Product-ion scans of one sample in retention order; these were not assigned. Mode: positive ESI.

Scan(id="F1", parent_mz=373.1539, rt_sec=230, msms=[(55.902, 188), (167.991, 199), (180.086, 199), (202.111, 245), (209.043, 277), (225.055, 319), (234.095, 195), (236.045, 188), (253.064, 354), (254.059, 1000), (255.063, 302), (266.061, 830), (268.063, 188), (284.071, 302)])

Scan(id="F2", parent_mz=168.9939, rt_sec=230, msms=[(94.994, 404), (97.017, 617), (113.000, 798), (119.972, 542), (123.997, 1000), (132.962, 319), (135.042, 415), (140.998, 415), (141.997, 372), (149.019, 266), (165.029, 319), (168.994, 372)])

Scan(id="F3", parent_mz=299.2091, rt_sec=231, msms=[(65.994, 253), (74.939, 264), (81.965, 253), (101.025, 303), (118.074, 253), (183.109, 264), (184.120, 264), (185.121, 1000), (198.126, 781), (212.107, 270), (228.198, 303), (242.084, 365), (254.188, 354), (299.206, 405)])

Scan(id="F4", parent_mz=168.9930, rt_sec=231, msms=[(96.000, 356), (107.048, 544), (107.065, 356), (113.006, 1000), (124.005, 426), (124.999, 416), (135.046, 366), (136.044, 129), (136.948, 89), (137.023, 436), (140.998, 485), (142.014, 535), (142.113, 535), (148.042, 465)])

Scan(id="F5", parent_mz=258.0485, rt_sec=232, msms=[(100.127, 241), (114.966, 321), (127.039, 247), (132.087, 253), (135.040, 1000), (160.991, 235), (168.081, 241), (170.097, 247), (179.926, 340), (186.092, 235), (208.916, 241), (213.042, 346), (219.068, 284), (236.880, 346)])

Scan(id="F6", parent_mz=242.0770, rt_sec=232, msms=[(100.893, 441), (101.039, 541), (111.995, 469), (112.046, 396), (119.078, 541), (124.003, 414), (135.045, 1000), (136.048, 414), (142.020, 459), (143.019, 406), (198.130, 432), (198.976, 450), (200.921, 378), (220.041, 504)])

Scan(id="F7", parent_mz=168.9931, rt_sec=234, msms=[(90.025, 287), (113.003, 1000), (116.931, 189), (123.996, 244), (124.999, 268), (128.001, 226), (135.045, 445), (140.993, 311), (141.022, 226), (142.014, 281), (146.836, 244), (167.004, 311)])

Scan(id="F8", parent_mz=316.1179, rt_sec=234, msms=[(99.046, 465), (120.988, 444), (124.110, 444), (126.034, 434), (146.925, 495), (154.015, 586), (169.094, 616), (184.128, 485), (191.063, 444), (194.096, 495), (197.080, 444), (200.933, 444), (202.108, 505), (260.057, 1000)])

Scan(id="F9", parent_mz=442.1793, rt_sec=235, msms=[(171.038, 319), (181.027, 457), (202.105, 379), (205.053, 396), (212.180, 535), (242.077, 1000), (244.093, 396), (286.197, 328), (306.994, 319), (341.228, 310), (363.053, 319), (371.828, 474), (377.225, 310), (391.266, 310)])

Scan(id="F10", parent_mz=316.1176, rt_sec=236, msms=[(102.090, 281), (105.070, 359), (119.085, 320), (128.003, 320), (133.100, 312), (149.068, 391), (196.974, 328), (211.024, 336), (218.035, 336), (251.933, 492), (254.127, 305), (260.058, 1000), (262.057, 461), (302.089, 359)])

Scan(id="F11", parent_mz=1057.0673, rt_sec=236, msms=[(136.071, 312), (139.048, 328), (175.034, 344), (189.044, 328), (288.126, 280), (349.119, 352), (456.876, 272), (466.834, 288), (692.655, 584), (716.700, 376), (767.322, 456), (867.152, 296), (943.990, 1000), (1039.578, 344)])

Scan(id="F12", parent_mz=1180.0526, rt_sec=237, msms=[(161.049, 265), (259.056, 1000), (260.060, 320), (346.135, 320), (442.287, 306), (652.107, 381), (784.637, 218), (842.022, 224), (844.808, 292), (861.312, 259), (863.142, 408), (943.979, 231), (944.988, 231), (947.422, 245)])

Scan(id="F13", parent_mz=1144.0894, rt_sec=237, msms=[(84.050, 101), (120.936, 108), (128.953, 108), (221.035, 101), (223.092, 1000), (223.156, 101), (224.100, 167), (227.182, 167), (241.098, 113), (448.799, 103), (647.723, 99), (856.622, 143), (938.078, 111), (943.973, 182)])

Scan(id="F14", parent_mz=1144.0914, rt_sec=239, msms=[(133.983, 162), (223.092, 1000), (224.098, 208), (225.094, 221), (226.102, 196), (227.156, 157), (365.142, 170), (715.762, 179), (741.686, 166), (755.223, 162), (813.136, 234), (944.001, 311), (944.988, 179), (990.536, 162)])

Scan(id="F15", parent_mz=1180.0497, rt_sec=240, msms=[(221.126, 361), (259.058, 1000), (259.117, 248), (260.061, 406), (260.879, 308), (343.201, 346), (524.210, 263), (608.779, 323), (738.729, 256), (834.783, 338), (943.987, 338), (945.034, 248), (946.075, 256), (956.560, 353)])

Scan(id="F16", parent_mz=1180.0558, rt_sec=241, msms=[(231.095, 210), (257.109, 156), (259.060, 1000), (282.164, 151), (354.251, 215), (473.515, 161), (528.735, 176), (635.688, 190), (766.401, 239), (868.025, 215), (943.978, 610), (945.450, 166), (961.170, 151), (981.679, 215)])

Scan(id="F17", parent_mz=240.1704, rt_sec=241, msms=[(93.066, 383), (114.959, 392), (132.075, 333), (142.087, 417), (144.078, 325), (167.073, 458), (171.106, 300), (181.093, 333), (182.097, 442), (196.111, 483), (197.117, 1000), (198.128, 383), (209.754, 341), (210.130, 367)])

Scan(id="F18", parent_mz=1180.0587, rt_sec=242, msms=[(120.984, 75), (157.970, 71), (259.055, 1000), (259.133, 101), (260.050, 155), (261.059, 81), (263.124, 69), (482.387, 75), (777.216, 73), (802.258, 81), (862.662, 75), (900.775, 73), (943.993, 416), (944.990, 86)])

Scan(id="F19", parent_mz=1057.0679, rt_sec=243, msms=[(107.964, 203), (114.099, 243), (136.069, 271), (140.068, 288), (215.138, 243), (241.148, 328), (359.191, 215), (499.899, 254), (546.819, 277), (557.567, 243), (701.151, 271), (787.108, 220), (815.925, 220), (944.002, 1000)])

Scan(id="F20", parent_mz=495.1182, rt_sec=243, msms=[(165.029, 115), (238.027, 115), (238.049, 138), (256.911, 130), (259.056, 1000), (260.058, 128), (292.882, 143), (292.971, 133), (323.263, 115), (341.084, 123), (342.111, 130), (373.042, 120), (391.081, 135), (446.251, 138)])

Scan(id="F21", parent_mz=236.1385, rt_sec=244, msms=[(96.017, 363), (118.053, 288), (123.117, 288), (124.110, 288), (128.906, 349), (136.048, 281), (138.047, 459), (138.980, 329), (142.121, 1000), (149.023, 349), (168.972, 322), (194.949, 349), (198.926, 322), (200.927, 315)])

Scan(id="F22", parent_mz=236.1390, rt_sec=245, msms=[(97.026, 190), (106.004, 190), (123.050, 207), (124.115, 375), (136.051, 350), (138.973, 177), (141.029, 160), (142.122, 1000), (143.114, 194), (160.910, 211), (168.926, 177), (168.972, 215), (210.247, 152), (236.136, 232)])

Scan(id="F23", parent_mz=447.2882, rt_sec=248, msms=[(170.094, 245), (175.162, 255), (209.037, 204), (217.783, 219), (254.949, 214), (274.879, 240), (281.271, 194), (321.769, 224), (324.847, 189), (327.882, 199), (333.139, 214), (431.313, 260), (444.793, 240), (447.289, 1000)])

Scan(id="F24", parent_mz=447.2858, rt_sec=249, msms=[(105.097, 174), (140.071, 159), (154.928, 135), (202.116, 144), (225.042, 117), (232.125, 138), (251.087, 129), (281.065, 135), (319.040, 138), (323.224, 132), (335.159, 129), (368.145, 141), (371.233, 126), (447.290, 1000)])

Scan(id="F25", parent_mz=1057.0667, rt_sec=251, msms=[(95.070, 255), (106.933, 314), (136.002, 425), (136.074, 314), (158.955, 288), (427.218, 281), (656.063, 255), (736.491, 294), (780.283, 274), (797.186, 261), (856.558, 255), (861.680, 353), (943.997, 1000), (971.497, 261)])

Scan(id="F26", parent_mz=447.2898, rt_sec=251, msms=[(116.877, 228), (127.974, 222), (149.022, 283), (162.972, 228), (196.885, 261), (201.907, 250), (236.161, 228), (253.011, 250), (291.158, 244), (295.032, 228), (314.869, 228), (341.239, 283), (445.274, 239), (447.290, 1000)])

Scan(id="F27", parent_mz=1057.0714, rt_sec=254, msms=[(136.074, 200), (216.135, 156), (364.108, 210), (433.934, 190), (602.788, 171), (616.692, 185), (622.915, 176), (703.292, 190), (718.261, 161), (742.889, 176), (943.992, 1000), (944.940, 190), (946.019, 166), (950.751, 171)])

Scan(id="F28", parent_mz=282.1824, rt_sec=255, msms=[(50.050, 270), (114.090, 270), (116.020, 265), (131.084, 238), (141.852, 249), (154.063, 365), (162.097, 249), (171.103, 323), (182.103, 254), (183.098, 281), (184.110, 1000), (186.123, 238), (210.138, 302), (240.030, 249)])

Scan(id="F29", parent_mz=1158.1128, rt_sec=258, msms=[(121.111, 210), (237.110, 1000), (242.082, 160), (251.156, 187), (458.354, 176), (652.727, 195), (657.440, 179), (659.912, 198), (738.664, 198), (791.134, 164), (810.061, 160), (829.770, 164), (944.005, 221), (1030.944, 168)])

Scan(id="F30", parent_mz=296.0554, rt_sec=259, msms=[(117.055, 236), (130.063, 813), (144.079, 861), (145.083, 210), (157.089, 304), (158.095, 712), (159.104, 1000), (208.981, 226), (209.969, 245), (223.003, 226), (224.998, 316), (236.002, 203), (238.019, 958), (240.019, 748)])

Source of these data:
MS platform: maXis
Extract: methanol
Run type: standard
Dose: 10 µM
Study: NIH Pharmacologically Active Library
